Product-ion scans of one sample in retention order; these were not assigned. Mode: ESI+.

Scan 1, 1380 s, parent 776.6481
# mz;Intensity
184.045;1.000
733.536;0.765
185.064;0.172
635.600;0.103
414.281;0.057
653.625;0.044
186.111;0.037
483.331;0.033
465.304;0.017
482.568;0.011

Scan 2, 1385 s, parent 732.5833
# mz;Intensity
184.074;1.000
368.326;0.699
369.329;0.407
367.323;0.344
365.265;0.094
364.263;0.088
266.286;0.085
340.296;0.078
366.269;0.077
267.290;0.065
714.582;0.049
95.086;0.042
339.291;0.042
385.381;0.039
542.130;0.037
124.938;0.027
388.138;0.027
341.300;0.025
100.016;0.024
455.764;0.024
315.784;0.023
342.924;0.023

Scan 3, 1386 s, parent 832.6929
# mz;Intensity
184.074;1.000
774.539;0.770
415.323;0.334
750.527;0.120
324.024;0.099
167.980;0.095
186.077;0.087
373.324;0.067
97.101;0.065
771.522;0.064
773.093;0.061
185.078;0.059
539.588;0.058
605.874;0.058
433.491;0.058
100.015;0.058
463.228;0.057
678.157;0.057
406.399;0.057
470.525;0.057
307.937;0.055
312.832;0.054

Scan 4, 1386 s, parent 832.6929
# mz;Intensity
774.654;1.000
647.651;0.617
731.797;0.481
418.371;0.392
691.637;0.381
788.783;0.146
415.378;0.144
774.022;0.110
730.133;0.083
523.464;0.082
814.769;0.078
184.125;0.078
775.564;0.075
731.037;0.073
773.095;0.068
750.705;0.065
492.562;0.053
446.450;0.051
802.343;0.049
633.775;0.048
447.345;0.041
789.709;0.040

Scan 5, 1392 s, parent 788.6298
# mz;Intensity
730.622;1.000
184.034;0.261
729.747;0.162
392.325;0.072
589.609;0.046
647.641;0.028
462.365;0.018
663.749;0.018
185.111;0.017
728.328;0.017
712.573;0.015
664.689;0.012
339.352;0.012
646.828;0.010

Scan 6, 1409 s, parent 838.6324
# mz;Intensity
146.982;1.000
655.564;0.658
633.584;0.432
654.609;0.323
779.558;0.240
778.602;0.147
838.634;0.112
653.606;0.087
467.254;0.040
184.074;0.032
652.602;0.024
95.086;0.020
777.598;0.019
265.253;0.017
497.303;0.014
109.102;0.013
632.630;0.010

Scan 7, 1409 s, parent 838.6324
# mz;Intensity
779.918;1.000
778.780;0.235
655.697;0.125
777.852;0.044
654.899;0.014

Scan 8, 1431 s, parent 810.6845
# mz;Intensity
146.982;1.000
627.610;0.441
751.577;0.437
626.587;0.393
184.074;0.377
262.254;0.282
164.009;0.274
605.543;0.252
647.600;0.213
669.582;0.200
627.533;0.195
750.579;0.187
133.087;0.137
120.967;0.122
207.999;0.111
291.235;0.072
280.266;0.057
767.572;0.052
247.210;0.052
625.524;0.046
417.340;0.039
586.595;0.031

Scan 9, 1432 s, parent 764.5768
# mz;Intensity
640.649;1.000
639.614;0.948
617.595;0.688
618.597;0.476
746.607;0.215
745.714;0.191
623.668;0.129
307.254;0.120
183.994;0.101
665.676;0.098
279.318;0.095
643.546;0.073
644.642;0.065
666.699;0.059
622.624;0.041
703.775;0.032
705.641;0.026
748.528;0.024
747.577;0.023
185.239;0.020
619.255;0.020
663.594;0.019

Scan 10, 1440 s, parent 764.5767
# mz;Intensity
640.603;1.000
146.982;0.328
600.610;0.036
184.074;0.035
618.620;0.022
102.128;0.014
335.332;0.013
95.086;0.013
279.269;0.011

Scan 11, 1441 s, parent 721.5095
# mz;Intensity
184.074;1.000
185.078;0.183
471.780;0.063
255.062;0.057
296.254;0.057
541.371;0.055
210.189;0.053
640.066;0.051
260.889;0.048
414.481;0.048
343.217;0.047
169.871;0.045

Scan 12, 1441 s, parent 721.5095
# mz;Intensity
184.053;1.000
703.798;0.311
623.659;0.198
661.497;0.194
702.744;0.172
185.179;0.170
597.704;0.162
411.463;0.136
580.730;0.096
437.390;0.084
704.654;0.078
492.511;0.066
677.672;0.065
622.738;0.061
679.474;0.059
491.482;0.058
694.110;0.057
465.418;0.055
352.355;0.053
401.347;0.053
435.701;0.053
663.797;0.050

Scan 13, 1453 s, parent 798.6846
# mz;Intensity
739.564;1.000
146.982;0.702
593.590;0.593
184.074;0.360
615.571;0.246
264.269;0.173
488.280;0.071
207.999;0.062
179.974;0.058
349.241;0.042
506.296;0.042
250.254;0.040
503.089;0.035
714.768;0.030
532.976;0.029
601.282;0.029
120.966;0.028
208.229;0.028
433.479;0.026
321.791;0.024
228.987;0.024
99.117;0.022

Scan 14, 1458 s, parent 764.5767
# mz;Intensity
666.719;1.000
665.614;0.721
495.304;0.678
640.641;0.661
644.628;0.549
746.569;0.461
643.732;0.394
623.643;0.292
745.623;0.241
496.294;0.156
621.622;0.140
184.045;0.113
622.579;0.091
307.308;0.089
721.692;0.073
625.663;0.068
748.151;0.061
704.714;0.057
683.752;0.055
663.612;0.052
705.638;0.051
497.302;0.047

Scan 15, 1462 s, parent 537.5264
# mz;Intensity
281.278;1.000
225.208;0.500
297.334;0.496
263.263;0.391
155.122;0.367
141.099;0.298
169.195;0.268
239.193;0.170
99.116;0.137
127.104;0.130
257.326;0.125
113.105;0.104
137.114;0.091
519.480;0.085
183.193;0.084
299.291;0.082
280.034;0.059
151.131;0.058
123.139;0.049
179.182;0.046
165.206;0.042
282.309;0.038

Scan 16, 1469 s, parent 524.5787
# mz;Intensity
296.332;1.000
268.295;0.919
269.313;0.072
300.371;0.070
272.310;0.065
297.348;0.061

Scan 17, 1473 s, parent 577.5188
# mz;Intensity
265.306;1.000
266.314;0.925
237.189;0.721
238.177;0.563
559.636;0.434
239.243;0.395
135.108;0.319
560.533;0.313
322.344;0.272
558.970;0.271
248.266;0.264
502.688;0.261
149.134;0.251
267.330;0.239
503.490;0.237
247.200;0.236
163.050;0.185
310.324;0.173
219.205;0.173
307.360;0.163
137.127;0.159
268.309;0.156

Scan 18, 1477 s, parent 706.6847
# mz;Intensity
630.621;1.000
184.059;0.859
648.758;0.831
580.457;0.754
688.652;0.651
675.672;0.396
579.632;0.220
454.264;0.182
624.560;0.172
565.680;0.130
689.658;0.082
603.579;0.081
419.466;0.076
453.360;0.075
221.183;0.069
133.150;0.069
676.277;0.064
629.745;0.055
535.444;0.050
646.944;0.046
618.663;0.044
394.456;0.039

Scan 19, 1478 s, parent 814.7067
# mz;Intensity
184.074;1.000
265.273;0.199
264.269;0.155
266.276;0.053
185.078;0.038
283.284;0.037
207.998;0.030
510.543;0.027
302.332;0.024
415.732;0.022
491.824;0.022
524.614;0.022
120.035;0.021
461.174;0.021
377.124;0.021
177.142;0.021
686.974;0.021
161.189;0.021
397.720;0.021
238.822;0.020
346.119;0.020
296.205;0.020

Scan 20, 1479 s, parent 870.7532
# mz;Intensity
794.766;1.000
812.754;0.273
184.004;0.157
632.712;0.150
812.063;0.131
650.554;0.092
793.857;0.056
810.881;0.028
813.522;0.028
632.018;0.021
827.696;0.014
795.696;0.011
685.836;0.011

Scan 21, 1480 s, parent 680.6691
# mz;Intensity
662.674;1.000
622.580;0.903
604.798;0.840
663.548;0.532
413.233;0.119
325.256;0.111
382.428;0.104
670.527;0.100
620.848;0.098
371.287;0.098
575.441;0.087
366.383;0.079
336.364;0.075
577.623;0.074
539.374;0.070
643.895;0.066
330.373;0.062
356.367;0.062
394.275;0.058
358.680;0.057
644.723;0.049
635.551;0.042

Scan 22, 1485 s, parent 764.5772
# mz;Intensity
746.673;1.000
745.654;0.971
640.753;0.279
184.135;0.184
706.812;0.138
425.428;0.110
721.542;0.106
663.596;0.102
748.522;0.090
185.118;0.082
509.967;0.079
623.538;0.075
661.710;0.064
676.565;0.062
682.609;0.062
644.829;0.055
431.248;0.052
703.801;0.051
704.615;0.051
624.195;0.047
618.805;0.046
508.516;0.045

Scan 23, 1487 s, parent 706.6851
# mz;Intensity
184.074;1.000
580.365;0.097
357.358;0.067
564.867;0.050
374.408;0.048
355.941;0.047
568.836;0.046
651.676;0.042
506.381;0.042
453.220;0.041
326.790;0.041
219.053;0.040
321.701;0.040

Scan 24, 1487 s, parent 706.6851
# mz;Intensity
580.466;1.000
184.074;0.833
688.705;0.681
630.591;0.525
648.602;0.351
634.489;0.310
675.683;0.254
646.358;0.227
579.414;0.196
671.026;0.179
689.648;0.176
688.037;0.166
453.423;0.124
613.168;0.112
565.687;0.110
328.138;0.099
342.331;0.092
609.592;0.091
454.479;0.083
357.421;0.074
649.457;0.064
471.193;0.063

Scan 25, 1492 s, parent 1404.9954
# mz;Intensity
1405.013;1.000
858.564;0.446
867.468;0.393
611.540;0.365
1158.727;0.249
1395.969;0.249
597.681;0.198
720.941;0.188
855.852;0.185
1102.569;0.169
840.515;0.163
757.109;0.154
857.775;0.130
794.510;0.127
865.679;0.127
1056.485;0.120
913.384;0.110
1085.707;0.108
906.456;0.103
1065.721;0.102
1375.201;0.101
1366.044;0.095

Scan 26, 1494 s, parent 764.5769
# mz;Intensity
102.128;1.000
746.545;0.503
184.074;0.327
185.076;0.079
244.159;0.077
505.260;0.076
703.632;0.074
119.148;0.072
655.291;0.071
495.265;0.070
426.674;0.068
126.938;0.066
126.139;0.065
357.358;0.065
102.851;0.065
187.174;0.062
113.056;0.061
104.932;0.059
251.120;0.059
195.209;0.057

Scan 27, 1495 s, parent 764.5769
# mz;Intensity
746.597;1.000
745.589;0.731
623.497;0.278
747.518;0.157
663.614;0.140
640.747;0.127
184.161;0.109
703.837;0.080
704.669;0.077
395.373;0.068
705.566;0.067
729.007;0.062
691.830;0.059
748.699;0.048
630.344;0.048
721.457;0.047
624.145;0.046
394.344;0.042
399.452;0.042
664.531;0.040
451.503;0.039
397.250;0.036

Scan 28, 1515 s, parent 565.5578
# mz;Intensity
309.311;1.000
253.295;0.529
291.354;0.507
141.103;0.406
169.167;0.310
127.146;0.255
183.174;0.251
197.245;0.246
155.179;0.238
281.295;0.203
239.241;0.180
211.261;0.127
179.185;0.050
139.139;0.036
547.725;0.035
282.352;0.027
267.241;0.026
505.543;0.025
506.372;0.021
221.277;0.020
285.331;0.019
235.150;0.018

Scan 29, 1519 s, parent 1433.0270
# mz;Intensity
857.619;1.000
843.610;0.400
874.885;0.380
853.570;0.374
839.935;0.366
1371.257;0.345
850.767;0.339
858.512;0.338
823.919;0.333
840.637;0.310
872.552;0.293
611.669;0.265
854.489;0.256
1301.587;0.218
886.559;0.213
609.637;0.191
1160.061;0.172
1414.255;0.171
1342.881;0.152
1270.257;0.151
1178.824;0.142
828.608;0.141

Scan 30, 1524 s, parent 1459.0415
# mz;Intensity
857.390;1.000
884.491;0.864
866.458;0.781
886.105;0.687
858.582;0.634
637.095;0.601
825.436;0.490
872.483;0.478
850.525;0.459
637.789;0.448
898.036;0.420
879.487;0.398
1183.522;0.398
1190.718;0.379
1398.563;0.355
837.579;0.344
1135.882;0.325
1225.149;0.324
862.540;0.323
870.361;0.321
1176.891;0.319
868.447;0.316

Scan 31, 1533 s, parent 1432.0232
# mz;Intensity
871.611;1.000
853.552;0.793
1414.274;0.751
852.635;0.587
582.820;0.499
837.654;0.469
1408.732;0.378
1371.102;0.378
867.666;0.375
857.728;0.350
897.627;0.337
869.684;0.331
575.892;0.313
845.650;0.229
547.561;0.221
1175.823;0.197
814.730;0.195
839.728;0.192
1375.134;0.192
885.737;0.175
859.597;0.163
1373.256;0.156

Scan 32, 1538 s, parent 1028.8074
# mz;Intensity
1028.821;1.000
764.532;0.975
504.405;0.488
968.755;0.441
998.971;0.229
845.851;0.191
969.931;0.182
1011.026;0.168
746.638;0.148
946.584;0.120
967.748;0.118
1010.223;0.100
522.404;0.081
792.549;0.072
982.852;0.067
844.896;0.050
564.492;0.048
503.419;0.042
992.775;0.041
606.569;0.040
682.817;0.039
457.344;0.039

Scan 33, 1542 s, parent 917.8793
# mz;Intensity
367.333;1.000
605.601;0.430
917.880;0.318
338.307;0.100
268.301;0.050
618.596;0.024
101.985;0.014
171.114;0.012
580.580;0.011

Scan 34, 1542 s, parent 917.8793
# mz;Intensity
605.897;1.000
899.884;0.193
618.641;0.035
580.632;0.020
338.370;0.016
268.300;0.016
587.679;0.011

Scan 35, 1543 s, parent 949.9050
# mz;Intensity
399.360;1.000
605.601;0.743
338.307;0.161
268.301;0.071
949.906;0.037
132.066;0.021
606.605;0.019
400.363;0.014

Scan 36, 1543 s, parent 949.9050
# mz;Intensity
399.669;1.000
605.702;0.753
606.315;0.380
268.308;0.029
931.867;0.014

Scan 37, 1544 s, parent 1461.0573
# mz;Intensity
886.649;1.000
867.672;0.488
871.681;0.412
872.653;0.390
885.633;0.314
868.657;0.308
900.624;0.247
854.590;0.229
853.577;0.191
884.896;0.186
840.203;0.172
865.752;0.155
639.837;0.154
863.587;0.126
899.767;0.122
590.496;0.119
1389.088;0.108
1206.916;0.106
858.572;0.101
878.563;0.098
745.987;0.098
882.581;0.095

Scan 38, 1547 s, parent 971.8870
# mz;Intensity
940.057;1.000
941.045;0.395
954.046;0.051
840.983;0.044
896.075;0.042

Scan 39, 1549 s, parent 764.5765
# mz;Intensity
746.627;1.000
745.653;0.896
497.574;0.593
623.645;0.065
579.679;0.059
747.389;0.052
748.657;0.048
184.141;0.040
663.464;0.035
705.996;0.033
523.641;0.031
627.668;0.029
704.700;0.028
706.780;0.028
564.430;0.028
465.466;0.027
227.242;0.025
258.094;0.024
600.261;0.024
685.829;0.023
550.767;0.023
551.700;0.023

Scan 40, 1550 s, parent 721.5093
# mz;Intensity
397.330;1.000
184.151;0.972
703.814;0.615
702.753;0.597
663.610;0.450
661.633;0.342
595.650;0.330
463.497;0.297
704.722;0.233
653.342;0.198
689.842;0.190
623.691;0.171
639.407;0.169
533.654;0.160
465.506;0.148
660.572;0.146
365.398;0.141
409.367;0.137
547.633;0.133
493.338;0.126
469.404;0.124
464.538;0.124

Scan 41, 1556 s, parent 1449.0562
# mz;Intensity
855.606;1.000
873.437;0.926
872.629;0.827
846.547;0.728
856.531;0.677
871.569;0.609
1430.953;0.590
874.853;0.495
854.544;0.375
874.205;0.336
1192.576;0.319
881.626;0.310
900.467;0.301
827.486;0.266
853.496;0.254
899.542;0.221
1017.566;0.178
753.629;0.175
627.558;0.165
600.550;0.160
1193.702;0.157
875.782;0.151

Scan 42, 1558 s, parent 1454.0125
# mz;Intensity
274.970;1.000
577.519;0.342
603.535;0.306
605.556;0.140
256.959;0.106
575.508;0.103
265.255;0.067
121.102;0.063
1378.753;0.061
324.034;0.060
261.111;0.047
574.265;0.047
95.086;0.046
668.475;0.044
995.750;0.043
576.500;0.042
485.539;0.042
766.366;0.041
151.092;0.041
139.111;0.040
748.609;0.040
109.102;0.040

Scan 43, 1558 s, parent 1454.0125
# mz;Intensity
877.554;1.000
851.554;0.875
849.485;0.391
603.614;0.385
879.551;0.369
577.559;0.365
850.710;0.194
605.650;0.174
575.506;0.148
878.566;0.132
876.881;0.106
576.581;0.044
859.539;0.041
833.586;0.034
604.646;0.034
875.533;0.027
863.519;0.023
861.579;0.023
1171.754;0.020
865.631;0.020
852.437;0.017
1436.239;0.014

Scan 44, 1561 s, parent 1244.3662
# mz;Intensity
1227.375;1.000
1188.098;0.387
1199.612;0.369
1226.110;0.369
1185.003;0.273
896.737;0.244
1159.575;0.243
671.627;0.227
1228.064;0.207
992.782;0.206
1186.059;0.191
1133.846;0.180
960.460;0.168
761.680;0.166
1215.280;0.162
910.943;0.158
1135.318;0.153
622.446;0.145
942.662;0.136
784.760;0.128
1178.214;0.121
1202.359;0.118

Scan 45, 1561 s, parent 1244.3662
# mz;Intensity
1227.176;1.000
1226.228;0.804
923.870;0.386
622.914;0.371
1208.957;0.303
1185.876;0.232
719.703;0.218
1225.215;0.205
1184.887;0.197
1162.698;0.163
1189.787;0.155
923.059;0.149
938.671;0.143
924.942;0.135
905.695;0.135
1119.219;0.122
510.499;0.116
904.680;0.112
371.194;0.106
637.723;0.102
440.242;0.102
585.099;0.097

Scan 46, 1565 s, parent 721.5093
# mz;Intensity
184.020;1.000
702.834;0.943
703.821;0.905
595.458;0.464
661.660;0.444
397.431;0.332
436.960;0.272
364.399;0.261
663.659;0.260
597.648;0.230
366.349;0.222
665.246;0.216
660.864;0.204
519.538;0.190
636.519;0.188
662.671;0.186
464.308;0.179
577.617;0.177
463.411;0.157
185.115;0.141
704.613;0.131
575.403;0.128

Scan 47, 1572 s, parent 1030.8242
# mz;Intensity
1030.815;1.000
766.693;0.403
962.801;0.218
948.697;0.184
1012.959;0.177
504.427;0.158
971.014;0.134
970.185;0.107
1012.220;0.099
748.570;0.080
945.721;0.066
995.538;0.051
988.272;0.047
983.821;0.043
1000.897;0.042
1014.723;0.039
1013.873;0.038
985.830;0.038
847.369;0.037
847.984;0.035
479.454;0.034
882.949;0.030

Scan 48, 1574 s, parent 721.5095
# mz;Intensity
183.947;1.000
595.445;0.847
703.861;0.695
663.583;0.500
661.698;0.412
581.707;0.385
702.727;0.332
366.447;0.320
469.353;0.232
597.367;0.200
623.593;0.198
638.802;0.195
571.481;0.163
586.107;0.151
365.778;0.148
636.570;0.146
639.640;0.146
443.347;0.127
591.644;0.115
620.658;0.113
184.934;0.113
464.309;0.112

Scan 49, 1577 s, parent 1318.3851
# mz;Intensity
1157.935;1.000
1301.205;0.928
1054.911;0.233
1279.657;0.227
1097.980;0.195
1187.050;0.172
276.092;0.166
1002.060;0.144
664.457;0.138
1259.777;0.128
682.431;0.090
1041.464;0.089
1267.988;0.078
1231.893;0.069
1038.046;0.057
1271.733;0.046
1173.710;0.034
686.468;0.028
687.325;0.020
742.429;0.020

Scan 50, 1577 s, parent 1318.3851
# mz;Intensity
1300.127;1.000
838.108;0.287
1260.358;0.258
1250.372;0.208
1206.239;0.194
1268.250;0.135
686.375;0.107
673.505;0.106
1274.242;0.106
1204.035;0.097
992.273;0.093
770.224;0.083
600.677;0.069
1186.287;0.067
1061.877;0.066
688.547;0.057
1269.007;0.040
920.869;0.038
1235.953;0.037
1088.090;0.034
1079.873;0.033
1288.431;0.032

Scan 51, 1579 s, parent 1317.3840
# mz;Intensity
1299.181;1.000
686.297;0.628
1257.489;0.622
1300.161;0.459
1078.303;0.364
988.911;0.305
1266.306;0.298
1191.504;0.202
911.797;0.199
651.496;0.181
1172.107;0.151
914.519;0.143
1228.111;0.131
686.980;0.114
1163.761;0.104
1031.914;0.094
1259.123;0.091
766.350;0.090
1185.047;0.088
1039.968;0.029

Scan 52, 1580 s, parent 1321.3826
# mz;Intensity
1160.045;1.000
682.475;0.543
521.394;0.338
1303.884;0.295
995.572;0.210
1043.285;0.209
1236.833;0.174
1067.296;0.155
1159.161;0.109
1252.858;0.091
1284.895;0.090
1179.802;0.087
905.619;0.080
1245.266;0.069
1261.245;0.064
503.541;0.055
1239.964;0.054
1277.387;0.047
1121.704;0.046
1149.354;0.045
1223.180;0.043
690.545;0.037

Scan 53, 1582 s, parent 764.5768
# mz;Intensity
493.502;1.000
746.680;0.963
549.590;0.745
521.544;0.734
745.632;0.669
519.555;0.327
495.571;0.245
491.505;0.240
547.654;0.234
747.659;0.215
497.573;0.208
467.484;0.203
507.520;0.126
465.570;0.117
523.498;0.096
575.711;0.089
577.595;0.076
663.578;0.060
721.015;0.053
704.665;0.050
703.502;0.046
508.460;0.045

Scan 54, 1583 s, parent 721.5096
# mz;Intensity
184.064;1.000
703.744;0.814
663.632;0.553
702.764;0.507
595.445;0.487
581.236;0.411
397.388;0.305
364.442;0.235
638.812;0.227
578.770;0.184
623.432;0.184
660.756;0.171
597.582;0.166
571.576;0.153
661.535;0.141
442.462;0.138
677.742;0.137
575.812;0.135
619.477;0.119
268.163;0.115
438.261;0.112
509.377;0.109

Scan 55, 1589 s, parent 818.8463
# mz;Intensity
551.729;1.000
552.389;0.415
605.696;0.182
533.654;0.018
800.929;0.017

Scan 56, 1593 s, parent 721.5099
# mz;Intensity
184.038;1.000
702.655;0.540
661.682;0.486
703.578;0.421
636.074;0.415
397.378;0.333
639.336;0.302
662.962;0.272
365.430;0.248
580.718;0.231
660.752;0.210
581.749;0.207
623.520;0.199
597.663;0.189
663.598;0.189
609.643;0.184
685.948;0.155
465.330;0.150
595.592;0.136
547.632;0.135
437.372;0.129
312.368;0.128

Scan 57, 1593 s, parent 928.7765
# mz;Intensity
910.834;1.000
868.910;0.155
643.655;0.139
690.531;0.117
910.164;0.114
627.693;0.113
655.749;0.082
496.382;0.077
911.910;0.074
646.749;0.064
672.674;0.063
868.217;0.048
718.682;0.045
671.594;0.042
644.746;0.042
645.688;0.040
617.673;0.040
654.542;0.039
628.629;0.039
870.007;0.037
618.765;0.037
882.163;0.034

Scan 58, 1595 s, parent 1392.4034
# mz;Intensity
1310.478;1.000
1332.966;0.841
1371.060;0.784
306.357;0.493
1207.146;0.484
871.541;0.446
1294.314;0.424
1110.415;0.299
1334.619;0.221
805.830;0.200
1307.273;0.166

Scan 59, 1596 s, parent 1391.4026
# mz;Intensity
1373.233;1.000
1277.589;0.285
1354.935;0.268
1334.974;0.262
1331.512;0.196
1322.698;0.183
1377.283;0.151
1362.057;0.144
1374.073;0.143
987.111;0.125
1309.233;0.112
1024.987;0.098
1291.117;0.087
1371.059;0.065
871.594;0.059
566.538;0.057
1329.241;0.051
1106.524;0.045
1332.957;0.032
1279.686;0.031

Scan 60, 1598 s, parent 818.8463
# mz;Intensity
551.624;1.000
552.259;0.613
268.307;0.376
605.634;0.167
533.582;0.018
800.911;0.013

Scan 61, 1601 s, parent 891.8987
# mz;Intensity
341.354;1.000
605.601;0.703
338.307;0.146
268.301;0.067
891.901;0.033

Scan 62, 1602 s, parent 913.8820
# mz;Intensity
627.742;1.000
841.038;0.280
897.025;0.262
896.072;0.250
842.076;0.078

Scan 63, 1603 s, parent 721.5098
# mz;Intensity
661.521;1.000
702.708;0.930
184.030;0.677
703.838;0.664
663.594;0.534
338.358;0.380
397.320;0.316
324.227;0.304
356.387;0.299
581.601;0.287
342.239;0.283
368.346;0.240
306.331;0.206
595.563;0.197
321.361;0.185
364.245;0.164
352.393;0.163
366.302;0.151
365.324;0.140
577.676;0.124
320.361;0.124
623.586;0.122

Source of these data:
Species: Homo sapiens
MS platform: LTQ Orbitrap Velos
Material: cells
Time: 48 h
Treatment: viral protein NSP6 plasmid
Strain: HEK293T
Project: A global lipid map reveals host dependency factors conserved across SARS-CoV-2 variants
Repository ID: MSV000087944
